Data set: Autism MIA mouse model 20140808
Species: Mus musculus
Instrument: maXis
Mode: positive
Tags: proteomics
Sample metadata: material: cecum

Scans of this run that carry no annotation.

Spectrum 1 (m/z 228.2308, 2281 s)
Peak: 228.2298 / 999
Peak: 226.1606 / 445
Peak: 197.1087 / 310
Peak: 164.9886 / 233
Peak: 216.0404 / 233
Peak: 144.1384 / 228
Peak: 142.1235 / 207
Peak: 124.9494 / 202
Peak: 152.0754 / 186
Peak: 187.0971 / 186
Peak: 211.0888 / 186
Peak: 189.0140 / 181
Peak: 69.9917 / 176
Peak: 109.1009 / 150
Peak: 134.0905 / 140
Peak: 184.0309 / 140
Peak: 162.9897 / 135
Peak: 214.1419 / 119

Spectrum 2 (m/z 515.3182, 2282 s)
Peak: 515.3176 / 999
Peak: 513.3594 / 447
Peak: 457.3322 / 306
Peak: 513.3132 / 223
Peak: 255.1648 / 219
Peak: 295.1648 / 215
Peak: 496.3360 / 208
Peak: 381.2186 / 204
Peak: 511.2558 / 200
Peak: 171.0191 / 196
Peak: 480.2984 / 188
Peak: 500.3058 / 184
Peak: 305.1688 / 180
Peak: 512.2769 / 180
Peak: 169.9857 / 176
Peak: 203.0627 / 176
Peak: 267.1532 / 176
Peak: 318.2770 / 176

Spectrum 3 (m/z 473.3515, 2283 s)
Peak: 455.3524 / 999
Peak: 437.3375 / 705
Peak: 471.3331 / 553
Peak: 137.0071 / 542
Peak: 409.3406 / 435
Peak: 438.3445 / 412
Peak: 216.1332 / 344
Peak: 121.0109 / 333
Peak: 470.2914 / 333
Peak: 187.1457 / 327
Peak: 231.1482 / 316
Peak: 470.3221 / 310
Peak: 119.0981 / 305
Peak: 142.0806 / 305
Peak: 142.0427 / 299
Peak: 457.3854 / 299
Peak: 161.1316 / 293
Peak: 261.1487 / 293

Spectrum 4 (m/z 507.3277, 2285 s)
Peak: 507.3292 / 999
Peak: 505.3090 / 207
Peak: 467.3487 / 203
Peak: 461.2565 / 144
Peak: 504.3048 / 138
Peak: 373.2541 / 83
Peak: 462.2673 / 48
Peak: 422.2206 / 39
Peak: 486.3528 / 37
Peak: 201.1122 / 36
Peak: 207.1662 / 35
Peak: 369.3622 / 35
Peak: 120.9706 / 33
Peak: 177.0125 / 33
Peak: 206.2143 / 33
Peak: 262.0942 / 32
Peak: 400.9850 / 32
Peak: 504.4133 / 32

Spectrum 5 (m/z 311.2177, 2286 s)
Peak: 311.2166 / 999
Peak: 279.2173 / 346
Peak: 299.8772 / 346
Peak: 308.7151 / 241
Peak: 267.1368 / 236
Peak: 281.1444 / 236
Peak: 309.2253 / 236
Peak: 221.1937 / 230
Peak: 232.1802 / 230
Peak: 309.1307 / 220
Peak: 296.3342 / 209
Peak: 309.1764 / 203
Peak: 155.0959 / 198
Peak: 208.2093 / 198
Peak: 227.1898 / 198
Peak: 292.1865 / 192
Peak: 171.1152 / 187
Peak: 256.1662 / 181

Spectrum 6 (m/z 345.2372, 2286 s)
Peak: 345.2392 / 999
Peak: 326.2679 / 375
Peak: 255.7499 / 130
Peak: 326.2994 / 113
Peak: 242.2156 / 106
Peak: 239.7893 / 100
Peak: 151.1128 / 95
Peak: 222.0910 / 95
Peak: 298.0417 / 95
Peak: 327.2787 / 95
Peak: 138.0847 / 89
Peak: 295.3086 / 89
Peak: 232.1108 / 87
Peak: 343.2151 / 87
Peak: 177.1582 / 78
Peak: 233.0965 / 78
Peak: 279.2343 / 76
Peak: 213.1565 / 74

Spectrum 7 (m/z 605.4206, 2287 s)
Peak: 605.4238 / 999
Peak: 502.3351 / 285
Peak: 158.9632 / 278
Peak: 218.1790 / 266
Peak: 603.4061 / 266
Peak: 602.4166 / 254
Peak: 578.5369 / 250
Peak: 191.0698 / 234
Peak: 551.2603 / 230
Peak: 139.0702 / 226
Peak: 217.1171 / 214
Peak: 337.2359 / 210
Peak: 215.1313 / 202
Peak: 603.8357 / 198
Peak: 144.0882 / 190
Peak: 121.1008 / 186
Peak: 243.2069 / 186
Peak: 352.2316 / 182

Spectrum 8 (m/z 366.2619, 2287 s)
Peak: 366.2607 / 999
Peak: 364.2735 / 334
Peak: 363.2537 / 256
Peak: 217.0702 / 212
Peak: 189.1260 / 203
Peak: 364.2840 / 203
Peak: 260.2821 / 169
Peak: 343.1848 / 159
Peak: 347.2939 / 153
Peak: 348.2923 / 153
Peak: 123.0848 / 150
Peak: 258.0765 / 147
Peak: 182.1125 / 144
Peak: 186.1978 / 144
Peak: 363.3001 / 140
Peak: 263.1225 / 131
Peak: 311.8327 / 131
Peak: 151.0810 / 128

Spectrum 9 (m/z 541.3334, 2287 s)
Peak: 142.0226 / 999
Peak: 541.3347 / 809
Peak: 539.2598 / 702
Peak: 539.3566 / 636
Peak: 225.1149 / 462
Peak: 389.2312 / 454
Peak: 147.1214 / 429
Peak: 338.1275 / 421
Peak: 466.2276 / 413
Peak: 398.3619 / 405
Peak: 188.1072 / 396
Peak: 397.3916 / 396
Peak: 487.3099 / 396
Peak: 133.1021 / 388
Peak: 374.3051 / 388
Peak: 264.1621 / 380
Peak: 287.9844 / 380
Peak: 440.3551 / 380

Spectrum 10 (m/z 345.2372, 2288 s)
Peak: 345.2365 / 999
Peak: 326.2733 / 187
Peak: 343.2269 / 181
Peak: 329.1351 / 112
Peak: 102.8601 / 108
Peak: 158.0971 / 98
Peak: 159.1213 / 84
Peak: 327.2640 / 82
Peak: 233.2269 / 80
Peak: 306.1809 / 80
Peak: 193.1645 / 75
Peak: 135.1194 / 73
Peak: 147.1308 / 73
Peak: 305.1901 / 73
Peak: 265.2751 / 71
Peak: 273.7628 / 71
Peak: 76.9994 / 69
Peak: 212.2054 / 68

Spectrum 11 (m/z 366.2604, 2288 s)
Peak: 366.2628 / 999
Peak: 364.2782 / 539
Peak: 347.2950 / 325
Peak: 364.2394 / 230
Peak: 195.1150 / 203
Peak: 158.9182 / 191
Peak: 253.1997 / 184
Peak: 300.8392 / 184
Peak: 135.1032 / 180
Peak: 107.0441 / 176
Peak: 133.1045 / 168
Peak: 173.1321 / 168
Peak: 143.0876 / 165
Peak: 161.1014 / 161
Peak: 188.1129 / 161
Peak: 173.1505 / 153
Peak: 222.1326 / 145
Peak: 306.7344 / 145

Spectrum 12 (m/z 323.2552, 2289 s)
Peak: 323.2570 / 999
Peak: 321.2386 / 273
Peak: 227.2174 / 167
Peak: 321.1576 / 154
Peak: 292.1906 / 151
Peak: 194.9873 / 148
Peak: 210.1136 / 148
Peak: 249.0907 / 148
Peak: 112.0722 / 145
Peak: 251.1285 / 145
Peak: 237.2192 / 141
Peak: 283.2695 / 135
Peak: 287.2324 / 135
Peak: 168.1065 / 132
Peak: 264.1494 / 125
Peak: 175.1132 / 122
Peak: 239.7803 / 122
Peak: 166.1298 / 119
